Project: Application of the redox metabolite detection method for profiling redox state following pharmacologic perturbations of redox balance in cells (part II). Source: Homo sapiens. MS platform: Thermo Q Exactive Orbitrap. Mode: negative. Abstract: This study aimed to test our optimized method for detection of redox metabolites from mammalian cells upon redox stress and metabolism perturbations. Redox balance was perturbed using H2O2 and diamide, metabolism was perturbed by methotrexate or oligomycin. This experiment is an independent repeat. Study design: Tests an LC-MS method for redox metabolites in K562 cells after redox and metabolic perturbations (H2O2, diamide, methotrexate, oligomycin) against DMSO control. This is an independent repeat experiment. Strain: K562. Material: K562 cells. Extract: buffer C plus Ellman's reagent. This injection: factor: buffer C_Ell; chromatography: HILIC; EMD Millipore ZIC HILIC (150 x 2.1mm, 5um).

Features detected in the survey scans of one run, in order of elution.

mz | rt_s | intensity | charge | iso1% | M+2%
129.092 | 311 | 1.7e5 | - | - | -
84.443 | 311 | 1.5e5 | - | - | -
321.000 | 311 | 1.2e5 | - | - | -
264.161 | 311 | 1.1e5 | - | - | -
180.993 | 313 | 5.1e5 | - | - | -
395.008 | 313 | 3.3e5 | - | - | -
328.046 | 313 | 2.1e5 | - | - | -
394.885 | 313 | 1.6e5 | - | - | -
312.172 | 313 | 1.4e5 | - | - | -
337.012 | 313 | 1.0e5 | - | - | -
380.987 | 314 | 1.3e5 | - | - | -
91.022 | 315 | 9.9e5 | - | - | -
157.124 | 315 | 8.0e5 | - | - | -
84.332 | 315 | 4.9e5 | - | - | -
275.029 | 315 | 4.2e5 | - | - | -
171.139 | 315 | 3.2e5 | - | - | -
395.016 | 315 | 2.2e5 | - | - | -
594.980 | 315 | 2.0e5 | - | - | -
90.750 | 315 | 1.6e5 | - | - | -
261.010 | 315 | 1.5e5 | - | - | -
378.971 | 315 | 1.3e5 | - | - | -
531.944 | 315 | 1.2e5 | - | - | -
241.217 | 315 | 1.2e5 | - | - | -
322.989 | 315 | 8.5e4 | - | - | -
780.953 | 317 | 8.6e5 | 1 | 35 | -
187.023 | 317 | 4.3e5 | - | - | -
362.975 | 317 | 2.7e5 | - | - | -
80.780 | 317 | 2.5e5 | - | - | -
326.188 | 317 | 2.1e5 | - | - | -
129.056 | 317 | 2.0e5 | - | - | -
108.004 | 317 | 1.9e5 | - | - | -
178.992 | 317 | 1.8e5 | - | - | -
587.996 | 319 | 2.1e5 | - | - | -
462.919 | 320 | 7.5e5 | 1 | 20 | -
311.169 | 320 | 6.5e5 | 1 | 25 | -
130.083 | 320 | 6.1e5 | - | - | -
555.022 | 320 | 5.5e5 | - | - | -
593.978 | 320 | 3.0e5 | - | - | -
135.945 | 320 | 2.9e5 | - | - | -
80.779 | 320 | 2.6e5 | - | - | -
286.920 | 320 | 2.3e5 | - | - | -
282.252 | 320 | 2.2e5 | - | - | -
99.009 | 320 | 1.7e5 | - | - | -
235.171 | 320 | 1.3e5 | - | - | -
227.998 | 320 | 1.1e5 | - | - | -
395.181 | 321 | 9.6e4 | - | - | -
235.122 | 322 | 4.6e5 | - | - | -
131.084 | 322 | 3.5e5 | - | - | -
199.171 | 322 | 3.3e5 | - | - | -
554.010 | 322 | 3.1e5 | - | - | -
363.024 | 322 | 1.8e5 | - | - | -
284.268 | 322 | 1.4e5 | - | - | -
220.008 | 322 | 1.4e5 | - | - | -
311.995 | 322 | 1.4e5 | - | - | -
263.023 | 322 | 1.1e5 | - | - | -
394.916 | 322 | 1.0e5 | - | - | -
235.134 | 322 | 9.1e4 | - | - | -
278.020 | 322 | 7.6e4 | - | - | -
147.030 | 324 | 7.3e5 | - | - | -
87.045 | 324 | 2.3e5 | - | - | -
748.981 | 324 | 2.3e5 | - | - | -
394.757 | 324 | 1.8e5 | - | - | -
241.217 | 324 | 1.6e5 | - | - | -
261.010 | 324 | 1.5e5 | - | - | -
556.025 | 324 | 1.5e5 | - | - | -
238.128 | 324 | 1.4e5 | - | - | -
574.082 | 324 | 1.3e5 | - | - | -
269.249 | 324 | 1.2e5 | - | - | -
265.058 | 324 | 9.6e4 | - | - | -
151.040 | 324 | 9.1e4 | - | - | -
275.033 | 324 | 8.6e4 | - | - | -
309.101 | 324 | 6.9e4 | - | - | -
384.976 | 326 | 7.6e5 | - | - | -
130.093 | 326 | 4.0e5 | - | - | -
339.201 | 326 | 3.2e5 | - | - | -
802.934 | 326 | 2.9e5 | - | - | -
89.046 | 326 | 2.7e5 | - | - | -
372.958 | 326 | 2.4e5 | - | - | -
297.154 | 326 | 2.1e5 | - | - | -
239.060 | 326 | 1.2e5 | - | - | -
228.205 | 326 | 9.5e4 | - | - | -
265.148 | 326 | 9.1e4 | - | - | -
460.970 | 326 | 8.1e4 | - | - | -
257.089 | 328 | 4.3e5 | - | - | -
293.176 | 328 | 4.3e5 | - | - | -
89.014 | 328 | 3.4e5 | - | - | -
274.993 | 328 | 1.3e5 | - | - | -
336.328 | 328 | 1.2e5 | - | - | -
395.942 | 328 | 9.9e4 | - | - | -
337.013 | 328 | 9.7e4 | - | - | -
418.943 | 328 | 9.4e4 | - | - | -
689.187 | 328 | 8.2e4 | - | - | -
391.034 | 328 | 7.7e4 | - | - | -
250.145 | 329 | 9.4e4 | - | - | -
586.994 | 330 | 7.1e5 | - | - | -
425.989 | 330 | 2.7e5 | - | - | -
566.110 | 330 | 2.2e5 | - | - | -
424.968 | 330 | 2.2e5 | - | - | -
275.029 | 330 | 1.8e5 | - | - | -
134.047 | 330 | 1.7e5 | - | - | -
385.979 | 330 | 1.6e5 | - | - | -
297.048 | 330 | 1.5e5 | - | - | -
551.043 | 330 | 1.5e5 | - | - | -
239.140 | 330 | 1.3e5 | - | - | -
383.047 | 330 | 1.3e5 | - | - | -
432.921 | 330 | 1.3e5 | - | - | -
178.992 | 330 | 1.2e5 | - | - | -
395.007 | 330 | 1.1e5 | - | - | -
230.982 | 330 | 7.2e4 | - | - | -
146.046 | 332 | 3.8e5 | - | - | -
89.006 | 332 | 2.6e5 | - | - | -
89.037 | 332 | 2.4e5 | - | - | -
342.599 | 332 | 1.7e5 | - | - | -
88.909 | 332 | 1.5e5 | - | - | -
288.041 | 332 | 1.5e5 | - | - | -
129.056 | 332 | 1.4e5 | - | - | -
123.009 | 332 | 1.2e5 | - | - | -
626.954 | 332 | 6.5e4 | - | - | -
277.995 | 332 | 6.2e4 | - | - | -
89.002 | 335 | 6.8e5 | - | - | -
89.016 | 335 | 4.9e5 | - | - | -
263.041 | 335 | 4.0e5 | - | - | -
89.010 | 335 | 2.6e5 | - | - | -
351.012 | 335 | 2.4e5 | - | - | -
168.082 | 335 | 1.5e5 | - | - | -
256.237 | 335 | 1.4e5 | - | - | -
585.982 | 335 | 1.3e5 | - | - | -
319.598 | 335 | 1.2e5 | - | - | -
205.160 | 335 | 1.2e5 | - | - | -
394.924 | 335 | 1.0e5 | - | - | -
264.161 | 335 | 1.0e5 | - | - | -
230.019 | 335 | 1.0e5 | - | - | -
588.092 | 335 | 1.0e5 | - | - | -
235.135 | 335 | 8.5e4 | - | - | -
261.011 | 335 | 8.0e4 | - | - | -
567.113 | 335 | 7.5e4 | - | - | -
289.029 | 335 | 6.9e4 | - | - | -
228.205 | 335 | 6.4e4 | - | - | -
598.082 | 336 | 2.6e5 | 1 | 43 | -
89.033 | 337 | 7.0e5 | - | - | -
89.139 | 337 | 2.1e5 | - | - | -
116.929 | 337 | 2.0e5 | - | - | -
279.233 | 337 | 1.3e5 | - | - | -
288.918 | 337 | 1.2e5 | - | - | -
294.180 | 337 | 1.1e5 | - | - | -
116.035 | 337 | 1.1e5 | - | - | -
223.039 | 337 | 9.7e4 | - | - | -
249.150 | 337 | 6.3e4 | - | - | -
371.067 | 337 | 6.3e4 | - | - | -
583.015 | 338 | 1.3e5 | 1 | 20 | -
89.003 | 339 | 6.6e5 | - | - | -
342.097 | 339 | 2.8e5 | - | - | -
221.013 | 339 | 2.6e5 | - | - | -
245.030 | 339 | 2.0e5 | - | - | -
164.072 | 339 | 1.9e5 | - | - | -
89.042 | 339 | 1.9e5 | - | - | -
295.886 | 339 | 1.3e5 | - | - | -
620.066 | 339 | 1.1e5 | - | - | -
492.942 | 339 | 9.2e4 | - | - | -
277.975 | 339 | 9.0e4 | - | - | -
262.989 | 339 | 8.7e4 | - | - | -
352.991 | 339 | 8.2e4 | - | - | -
292.192 | 339 | 8.1e4 | - | - | -
460.971 | 339 | 8.0e4 | - | - | -
340.204 | 339 | 7.7e4 | - | - | -
333.019 | 339 | 7.4e4 | - | - | -
394.758 | 339 | 7.3e4 | - | - | -
242.177 | 339 | 6.5e4 | - | - | -
275.973 | 339 | 6.0e4 | - | - | -
289.038 | 341 | 5.4e5 | - | - | -
584.978 | 341 | 3.8e5 | - | - | -
217.036 | 341 | 3.1e5 | - | - | -
343.968 | 341 | 1.3e5 | - | - | -
312.172 | 341 | 1.3e5 | - | - | -
148.994 | 341 | 9.7e4 | - | - | -
227.005 | 341 | 9.3e4 | - | - | -
223.028 | 341 | 8.8e4 | - | - | -
233.982 | 341 | 7.3e4 | - | - | -
381.032 | 341 | 6.3e4 | - | - | -
220.147 | 341 | 6.1e4 | - | - | -
287.021 | 341 | 5.8e4 | - | - | -
428.933 | 342 | 8.4e4 | - | - | -
89.014 | 343 | 2.9e5 | - | - | -
456.940 | 343 | 2.9e5 | 1 | 33 | -
432.922 | 343 | 1.2e5 | - | - | -
307.113 | 343 | 9.4e4 | - | - | -
225.034 | 343 | 8.1e4 | - | - | -
261.150 | 343 | 6.5e4 | - | - | -
235.039 | 343 | 6.1e4 | - | - | -
539.027 | 343 | 5.7e4 | - | - | -
289.030 | 343 | 5.5e4 | - | - | -
89.047 | 345 | 5.6e5 | - | - | -
130.092 | 345 | 3.2e5 | - | - | -
76.970 | 345 | 1.8e5 | - | - | -
91.031 | 345 | 1.2e5 | - | - | -
265.148 | 345 | 9.9e4 | - | - | -
158.127 | 345 | 9.7e4 | - | - | -
379.098 | 345 | 5.9e4 | - | - | -
289.102 | 345 | 5.8e4 | - | - | -
522.912 | 346 | 7.1e4 | - | - | -
